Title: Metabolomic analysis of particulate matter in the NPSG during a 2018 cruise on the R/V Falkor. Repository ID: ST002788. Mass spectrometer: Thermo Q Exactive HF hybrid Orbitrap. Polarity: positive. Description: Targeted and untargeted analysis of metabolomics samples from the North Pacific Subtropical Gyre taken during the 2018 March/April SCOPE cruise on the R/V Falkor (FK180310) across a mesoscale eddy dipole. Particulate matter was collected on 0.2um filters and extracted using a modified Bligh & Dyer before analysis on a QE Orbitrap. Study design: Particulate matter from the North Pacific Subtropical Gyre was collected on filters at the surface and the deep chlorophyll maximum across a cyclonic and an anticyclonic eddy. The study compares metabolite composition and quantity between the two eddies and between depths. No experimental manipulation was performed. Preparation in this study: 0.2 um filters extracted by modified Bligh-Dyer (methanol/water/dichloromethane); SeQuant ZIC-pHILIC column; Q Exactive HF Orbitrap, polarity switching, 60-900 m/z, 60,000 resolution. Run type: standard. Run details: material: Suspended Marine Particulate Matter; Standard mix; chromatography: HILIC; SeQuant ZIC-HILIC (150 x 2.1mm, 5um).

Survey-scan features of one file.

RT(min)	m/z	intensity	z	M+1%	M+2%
11.44	140.021	1.2e5	-	-	-
11.44	292.063	9.4e4	-	-	-
11.44	227.034	9.3e4	-	-	-
11.44	143.011	7.1e4	-	-	-
11.44	233.038	6.9e4	-	-	-
11.44	165.064	6.5e4	-	-	-
11.44	213.054	5.9e4	-	-	-
11.44	256.263	5.2e4	-	-	-
11.44	357.026	4.6e4	-	-	-
11.45	102.055	3.5e5	-	-	-
11.45	252.083	2.2e5	-	-	-
11.45	83.039	5.3e4	-	-	-
11.45	184.181	4.7e4	-	-	-
11.47	157.979	1.2e5	-	-	-
11.47	146.129	4.2e4	-	-	-
11.48	157.170	1.9e5	-	-	-
11.48	168.078	5.0e4	-	-	-
11.48	212.057	4.7e4	-	-	-
11.48	139.087	4.1e4	-	-	-
11.50	198.040	3.5e5	-	-	-
11.50	160.012	1.7e5	-	-	-
11.50	85.029	7.7e4	-	-	-
11.50	99.041	4.7e4	-	-	-
11.50	218.150	4.3e4	-	-	-
11.50	209.154	4.2e4	-	-	-
11.51	259.030	2.6e5	-	-	-
11.51	138.028	7.7e4	-	-	-
11.51	99.532	6.3e4	-	-	-
11.51	150.027	5.0e4	-	-	-
11.51	178.123	4.6e4	-	-	-
11.51	83.050	3.8e4	-	-	-
11.53	305.072	7.3e4	-	-	-
11.53	328.978	4.8e4	-	-	-
11.54	98.072	8.6e4	-	-	-
11.54	341.039	4.2e4	-	-	-
11.54	334.222	4.1e4	-	-	-
11.54	152.047	3.8e4	-	-	-
11.56	284.988	8.9e4	-	-	-
11.56	137.056	5.0e4	-	-	-
11.56	382.065	4.9e4	-	-	-
11.56	112.085	4.7e4	-	-	-
11.56	151.035	4.4e4	-	-	-
11.56	97.029	4.2e4	-	-	-
11.56	352.233	4.1e4	-	-	-
11.56	106.038	3.9e4	-	-	-
11.57	336.096	2.1e5	-	-	-
11.57	325.113	9.1e4	-	-	-
11.57	128.071	5.0e4	-	-	-
11.57	152.107	4.5e4	-	-	-
11.57	141.139	4.4e4	-	-	-
11.57	193.002	4.4e4	-	-	-
11.57	151.123	4.1e4	-	-	-
11.59	361.154	1.4e5	1	22	-
11.59	273.133	4.4e4	-	-	-
11.60	406.119	1.5e5	-	-	-
11.60	418.160	1.1e5	-	-	-
11.63	163.060	4.4e4	-	-	-
11.65	162.076	1.5e5	-	-	-
11.65	127.075	1.3e5	-	-	-
11.65	365.105	1.3e5	-	-	-
11.65	371.187	6.6e4	-	-	-
11.65	145.050	6.1e4	-	-	-
11.65	241.004	4.6e4	-	-	-
11.65	174.113	4.5e4	-	-	-
11.65	365.093	4.5e4	-	-	-
11.65	122.689	4.5e4	-	-	-
11.65	119.036	4.4e4	-	-	-
11.65	137.984	4.3e4	-	-	-
11.65	407.122	4.0e4	-	-	-
11.65	127.112	3.9e4	-	-	-
11.66	144.066	5.7e4	-	-	-
11.66	167.071	4.9e4	-	-	-
11.66	177.091	4.0e4	-	-	-
11.66	136.076	4.0e4	-	-	-
11.66	159.065	3.8e4	-	-	-
11.68	83.039	4.0e4	-	-	-
11.69	382.243	4.2e4	-	-	-
11.69	86.072	4.1e4	-	-	-
11.71	197.041	8.0e4	-	-	-
11.71	165.064	5.6e4	-	-	-
11.71	236.113	5.0e4	-	-	-
11.71	85.065	4.7e4	-	-	-
11.72	143.082	1.8e5	-	-	-
11.72	195.974	7.5e4	-	-	-
11.72	274.274	7.1e4	-	-	-
11.72	179.143	4.9e4	-	-	-
11.72	112.087	4.8e4	-	-	-
11.72	156.991	4.7e4	-	-	-
11.72	163.112	4.5e4	-	-	-
11.72	143.107	4.5e4	-	-	-
11.72	73.065	3.8e4	-	-	-
11.74	88.040	6.8e4	-	-	-
11.74	126.103	4.9e4	-	-	-
11.75	121.068	9.8e4	-	-	-
11.75	98.995	8.7e4	-	-	-
11.75	143.154	4.9e4	-	-	-
11.75	269.175	3.8e4	-	-	-
11.77	247.167	4.6e4	-	-	-
11.77	135.102	3.9e4	-	-	-
11.77	398.968	3.9e4	-	-	-
11.77	165.127	3.8e4	-	-	-
11.79	454.961	4.2e4	-	-	-
11.79	127.112	4.0e4	-	-	-
11.79	502.915	4.0e4	-	-	-
11.80	343.123	9.6e4	-	-	-
11.80	264.090	6.7e4	-	-	-
11.80	162.984	4.0e4	-	-	-
11.80	183.032	3.8e4	-	-	-
11.83	346.223	4.2e4	-	-	-
11.85	285.170	4.6e4	-	-	-
11.85	136.043	4.3e4	-	-	-
11.88	269.062	1.7e5	-	-	-
11.88	219.098	4.7e4	-	-	-
11.88	207.062	4.0e4	-	-	-
11.89	127.075	1.2e5	-	-	-
11.89	157.028	8.1e4	-	-	-
11.89	183.138	4.9e4	-	-	-
11.89	186.160	4.4e4	-	-	-
11.89	332.207	4.3e4	-	-	-
11.89	137.060	4.1e4	-	-	-
11.89	192.954	3.9e4	-	-	-
11.92	83.039	4.5e4	-	-	-
11.94	201.034	4.9e4	-	-	-
11.94	352.197	4.8e4	-	-	-
11.94	185.154	4.6e4	-	-	-
11.94	210.112	3.9e4	-	-	-
11.95	582.048	3.9e4	-	-	-
11.97	130.098	3.9e4	-	-	-
11.98	560.079	2.7e5	1	18	-
11.98	207.073	4.9e4	-	-	-
11.98	228.123	4.2e4	-	-	-
11.98	145.934	3.9e4	-	-	-
12.00	280.001	3.8e4	-	-	-
12.01	275.135	8.7e4	-	-	-
12.01	321.027	8.7e4	-	-	-
12.01	95.049	7.5e4	-	-	-
12.01	239.164	4.1e4	-	-	-
12.03	247.129	5.8e4	-	-	-
12.03	536.966	4.5e4	-	-	-
12.03	336.326	4.1e4	-	-	-
12.03	164.107	4.0e4	-	-	-
12.03	272.970	4.0e4	-	-	-
12.04	241.067	6.5e4	-	-	-
12.06	206.047	5.1e4	-	-	-
12.06	273.133	4.8e4	-	-	-
12.08	98.985	3.1e5	-	-	-
12.08	173.021	2.3e5	-	-	-
12.08	307.026	2.0e5	1	28	-
12.08	322.026	1.4e5	-	-	-
12.08	127.075	1.3e5	-	-	-
12.08	227.082	7.5e4	-	-	-
12.08	338.004	5.9e4	-	-	-
12.08	236.017	5.7e4	-	-	-
12.08	323.025	5.5e4	-	-	-
12.08	390.996	4.8e4	-	-	-
12.08	195.088	4.4e4	-	-	-
12.09	198.007	3.4e5	-	-	-
12.09	309.041	2.0e5	-	-	-
12.09	239.034	2.0e5	-	-	-
12.09	279.014	1.6e5	-	-	-
12.09	259.030	1.5e5	-	-	-
12.09	300.056	1.5e5	-	-	-
12.09	399.026	9.2e4	-	-	-
12.09	154.035	8.4e4	-	-	-
12.09	281.012	7.5e4	-	-	-
12.09	328.000	7.4e4	-	-	-
12.09	136.025	6.2e4	-	-	-
12.09	140.011	4.8e4	-	-	-
12.09	186.055	4.3e4	-	-	-
12.11	246.072	1.0e5	-	-	-
12.11	179.067	9.9e4	-	-	-
12.11	202.038	9.2e4	-	-	-
12.11	207.043	8.0e4	-	-	-
12.11	275.007	5.2e4	-	-	-
12.11	167.071	4.4e4	-	-	-
12.11	103.051	4.2e4	-	-	-
12.11	141.139	3.9e4	-	-	-
12.12	384.026	6.1e4	-	-	-
12.12	309.024	5.4e4	-	-	-
12.14	367.094	2.5e5	-	-	-
12.14	222.022	2.2e5	-	-	-
12.14	411.989	7.3e4	-	-	-
12.14	363.052	5.4e4	-	-	-
12.14	225.061	4.9e4	-	-	-
12.14	152.047	4.3e4	-	-	-
12.14	322.038	3.8e4	-	-	-
12.15	124.006	1.6e5	-	-	-
12.15	127.075	1.1e5	-	-	-
12.15	262.002	5.9e4	-	-	-
12.15	284.010	5.6e4	-	-	-
12.15	99.041	4.4e4	-	-	-
12.15	320.170	3.9e4	-	-	-
12.15	294.191	3.8e4	-	-	-
12.17	204.087	1.0e5	-	-	-
12.18	630.058	1.1e5	1	38	-
12.18	233.008	8.4e4	-	-	-
12.18	274.034	7.4e4	-	-	-
12.18	173.031	7.1e4	-	-	-
12.20	138.055	8.7e4	-	-	-
12.20	186.076	4.7e4	-	-	-
12.21	625.115	9.6e4	-	-	-
12.21	165.064	5.1e4	-	-	-
12.23	102.034	2.3e5	-	-	-
12.23	60.064	1.0e5	-	-	-
12.23	152.107	3.8e4	-	-	-
12.24	163.133	4.2e4	-	-	-
12.26	187.144	7.1e4	-	-	-
12.26	95.049	6.8e4	-	-	-
12.26	122.968	5.2e4	-	-	-
12.26	184.181	4.1e4	-	-	-
12.27	153.074	3.8e4	-	-	-
12.29	228.232	3.8e4	-	-	-
12.30	60.058	4.2e4	-	-	-
12.30	173.117	3.9e4	-	-	-
12.32	95.049	9.3e4	-	-	-
12.32	502.915	4.3e4	-	-	-
12.32	258.134	4.0e4	-	-	-
12.33	72.081	2.4e5	-	-	-
12.33	234.185	7.6e4	-	-	-
12.33	277.139	7.4e4	-	-	-
12.33	297.049	4.5e4	-	-	-
12.35	218.003	3.9e4	-	-	-
12.35	214.972	3.8e4	-	-	-
12.40	95.050	8.4e4	-	-	-
12.41	112.084	4.1e4	-	-	-
12.41	97.040	4.0e4	-	-	-
12.41	143.081	3.8e4	-	-	-
12.43	127.075	1.1e5	-	-	-
12.43	122.968	4.2e4	-	-	-
12.44	130.933	6.6e4	-	-	-
12.44	123.111	4.1e4	-	-	-
12.46	140.997	6.5e4	-	-	-
12.46	503.912	3.8e4	-	-	-
12.47	396.970	9.0e4	-	-	-
12.47	85.077	4.8e4	-	-	-
12.47	164.107	4.0e4	-	-	-
12.47	152.107	3.7e4	-	-	-
12.49	437.997	6.6e4	-	-	-
12.49	232.984	6.1e4	-	-	-
12.50	454.961	3.9e4	-	-	-
12.52	171.959	6.0e4	-	-	-
12.52	179.143	3.8e4	-	-	-
12.53	165.064	6.3e4	-	-	-
12.53	126.103	4.6e4	-	-	-
12.55	113.096	4.7e4	-	-	-
12.55	502.915	4.6e4	-	-	-
12.55	542.940	4.4e4	-	-	-
12.55	97.040	4.1e4	-	-	-
12.56	199.006	1.1e5	-	-	-
12.56	189.076	7.9e4	-	-	-
12.56	338.181	5.1e4	-	-	-
12.56	168.102	4.3e4	-	-	-
12.58	87.045	2.1e5	-	-	-
12.58	206.102	1.1e5	-	-	-
12.58	127.075	1.1e5	-	-	-
12.58	310.150	1.0e5	-	-	-
12.61	101.985	8.0e4	-	-	-
12.61	225.070	4.9e4	-	-	-
12.65	286.071	1.2e5	-	-	-
12.67	127.075	1.1e5	-	-	-
12.67	88.022	7.0e4	-	-	-
12.67	144.052	5.1e4	-	-	-
12.67	134.027	3.9e4	-	-	-
12.68	308.990	6.2e4	-	-	-
12.68	332.207	4.2e4	-	-	-
12.68	122.968	3.9e4	-	-	-
12.70	501.914	6.9e4	-	-	-
12.70	73.065	4.0e4	-	-	-
12.70	151.035	4.0e4	-	-	-
12.71	97.029	6.5e4	-	-	-
12.71	245.139	4.1e4	-	-	-
12.71	108.081	4.1e4	-	-	-
12.73	140.082	5.6e4	-	-	-
12.73	134.999	5.4e4	-	-	-
12.73	115.095	3.9e4	-	-	-
12.74	103.039	2.1e5	-	-	-
12.74	352.160	2.1e5	-	-	-
12.74	307.102	1.9e5	-	-	-
12.74	414.980	6.2e4	-	-	-
12.74	223.987	5.6e4	-	-	-
12.74	185.154	4.8e4	-	-	-
12.74	145.934	4.3e4	-	-	-
12.74	261.037	4.1e4	-	-	-
12.74	98.069	3.8e4	-	-	-
12.76	368.155	9.1e4	-	-	-
12.76	142.048	4.9e4	-	-	-
12.81	95.049	7.4e4	-	-	-
12.81	64.016	4.3e4	-	-	-
12.82	103.051	4.7e4	-	-	-
12.82	297.049	3.8e4	-	-	-
12.84	127.075	1.1e5	-	-	-
12.84	324.033	4.5e4	-	-	-
12.84	143.107	3.9e4	-	-	-
12.84	278.064	3.9e4	-	-	-
12.88	95.049	6.8e4	-	-	-
12.90	122.969	5.5e4	-	-	-
12.90	123.112	4.1e4	-	-	-
12.91	241.019	2.4e5	-	-	-
12.91	253.965	4.4e4	-	-	-
12.91	93.041	4.4e4	-	-	-
12.91	454.961	4.3e4	-	-	-
12.91	164.128	4.2e4	-	-	-
12.91	127.098	4.0e4	-	-	-
12.93	195.974	6.0e4	-	-	-
12.93	353.981	4.2e4	-	-	-
12.93	243.016	4.0e4	-	-	-
12.93	302.196	4.0e4	-	-	-
12.93	106.038	3.9e4	-	-	-
12.94	328.978	5.2e4	-	-	-
12.94	496.917	4.2e4	-	-	-
12.94	647.883	3.9e4	-	-	-
13.02	173.992	1.2e5	-	-	-
13.02	216.005	1.1e5	-	-	-
13.02	234.185	5.5e4	-	-	-
13.02	332.207	4.4e4	-	-	-
13.02	191.957	4.3e4	-	-	-
13.03	97.040	4.0e4	-	-	-
13.03	112.062	4.0e4	-	-	-
13.05	197.995	5.5e4	-	-	-
13.05	154.948	4.7e4	-	-	-
13.05	85.077	4.6e4	-	-	-
13.05	146.081	4.6e4	-	-	-
13.05	120.033	4.5e4	-	-	-
13.05	329.964	4.2e4	-	-	-
13.06	491.033	4.6e4	-	-	-
13.06	163.133	4.2e4	-	-	-
13.06	183.032	4.1e4	-	-	-
13.06	122.689	4.0e4	-	-	-
13.06	153.074	3.7e4	-	-	-
13.08	231.983	2.2e5	-	-	-
13.09	127.075	1.3e5	-	-	-
13.09	179.997	5.1e4	-	-	-
13.09	120.973	4.3e4	-	-	-
13.09	245.139	3.9e4	-	-	-
13.11	589.031	1.6e5	1	33	-
13.11	143.055	7.7e4	-	-	-
13.11	233.981	7.2e4	-	-	-
13.11	96.056	4.5e4	-	-	-
13.11	249.185	3.9e4	-	-	-
13.11	341.196	3.9e4	-	-	-
13.12	405.009	3.2e5	1	11	-
13.14	422.036	1.7e5	-	-	-
13.14	150.027	5.3e4	-	-	-
13.14	428.037	3.8e4	-	-	-
13.15	228.069	4.6e4	-	-	-
13.17	239.985	8.4e4	-	-	-
13.17	152.047	4.4e4	-	-	-
13.17	218.003	4.1e4	-	-	-
13.19	127.112	4.2e4	-	-	-
13.20	116.002	2.2e5	-	-	-
13.20	127.075	1.2e5	-	-	-
13.22	202.180	4.2e4	-	-	-
13.23	190.956	1.2e5	-	-	-
13.23	174.113	4.6e4	-	-	-
13.23	279.001	3.8e4	-	-	-
13.25	112.087	3.9e4	-	-	-
13.25	269.175	3.8e4	-	-	-
13.26	96.958	6.0e4	-	-	-
13.28	503.912	4.0e4	-	-	-
13.28	138.066	3.9e4	-	-	-
13.29	127.075	1.4e5	-	-	-
13.29	403.135	1.2e5	-	-	-
13.29	163.033	5.2e4	-	-	-
13.29	212.212	3.8e4	-	-	-
13.34	320.170	3.9e4	-	-	-
13.34	500.949	3.9e4	-	-	-
13.35	502.915	4.6e4	-	-	-
13.37	178.123	4.4e4	-	-	-
13.37	90.055	3.8e4	-	-	-
13.37	378.951	3.8e4	-	-	-
13.38	127.075	1.1e5	-	-	-
13.38	151.148	4.3e4	-	-	-
13.38	99.041	4.2e4	-	-	-
13.38	293.986	3.9e4	-	-	-
13.40	269.968	6.1e4	-	-	-
13.40	297.049	3.8e4	-	-	-
13.41	199.169	4.1e4	-	-	-
13.43	137.063	2.7e5	-	-	-
13.43	292.984	2.5e5	-	-	-
13.43	294.981	1.3e5	-	-	-
13.43	376.954	6.0e4	-	-	-
13.43	135.102	4.2e4	-	-	-
13.44	364.065	2.8e5	-	-	-
13.44	238.988	8.5e4	-	-	-
13.44	332.964	5.9e4	-	-	-
13.44	251.958	5.1e4	-	-	-
13.44	427.061	5.0e4	-	-	-
13.46	369.050	5.7e4	-	-	-
13.46	397.972	4.3e4	-	-	-
13.47	177.091	4.7e4	-	-	-
13.49	498.950	5.8e4	-	-	-
13.50	263.150	9.1e4	-	-	-
13.50	185.154	4.1e4	-	-	-
13.53	95.050	8.8e4	-	-	-
13.55	320.170	3.9e4	-	-	-
13.56	127.075	1.1e5	-	-	-
13.56	132.966	8.8e4	-	-	-
13.56	290.196	4.2e4	-	-	-
13.58	192.954	3.9e4	-	-	-
13.58	117.102	3.8e4	-	-	-
